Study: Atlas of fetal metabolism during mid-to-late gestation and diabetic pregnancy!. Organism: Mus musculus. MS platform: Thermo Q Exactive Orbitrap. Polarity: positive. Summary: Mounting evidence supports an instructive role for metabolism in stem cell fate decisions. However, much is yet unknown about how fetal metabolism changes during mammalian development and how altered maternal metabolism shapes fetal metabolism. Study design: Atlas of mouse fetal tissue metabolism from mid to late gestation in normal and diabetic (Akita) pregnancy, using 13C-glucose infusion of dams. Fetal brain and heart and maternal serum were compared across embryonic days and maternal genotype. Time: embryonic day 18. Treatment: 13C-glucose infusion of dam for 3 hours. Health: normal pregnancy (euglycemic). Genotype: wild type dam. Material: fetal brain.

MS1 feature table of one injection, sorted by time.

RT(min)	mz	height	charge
1.51	834.5954	7.5e5	1
1.51	282.3073	6.8e5	-
1.51	84.5083	6.7e5	-
1.51	768.5632	5.7e5	-
1.51	312.3237	5.7e5	-
1.51	338.3397	5.5e5	1
1.51	769.5679	4.6e5	-
1.51	81.5053	4.1e5	-
1.51	466.1732	3.6e5	-
1.51	394.3502	3.6e5	-
1.51	384.7695	3.4e5	-
1.51	438.3765	3.3e5	-
1.51	702.5022	3.3e5	-
1.51	468.1885	3.0e5	-
1.51	485.2870	2.9e5	-
1.51	452.3920	2.5e5	-
1.51	78.2792	2.5e5	-
1.51	72.0435	2.4e5	-
1.51	740.5179	2.3e5	1
1.51	391.2819	2.3e5	-
1.51	488.3557	2.2e5	-
1.51	496.4178	2.2e5	-
1.56	284.2929	1.5e7	1
1.56	706.5339	4.2e6	1
1.56	282.2235	2.5e6	1
1.56	282.2934	2.4e6	1
1.56	310.3085	2.2e6	1
1.56	591.5786	2.0e6	1
1.56	282.1517	1.5e6	1
1.56	282.2982	1.1e6	-
1.56	593.5948	9.0e5	1
1.56	563.5111	7.8e5	-
1.56	282.3027	7.1e5	-
1.56	563.1918	4.5e5	-
1.56	452.3192	3.8e5	-
1.56	350.3244	3.7e5	-
1.56	91.2856	3.7e5	-
1.56	279.1578	3.7e5	-
1.56	301.3195	3.6e5	-
1.56	611.5322	3.3e5	1
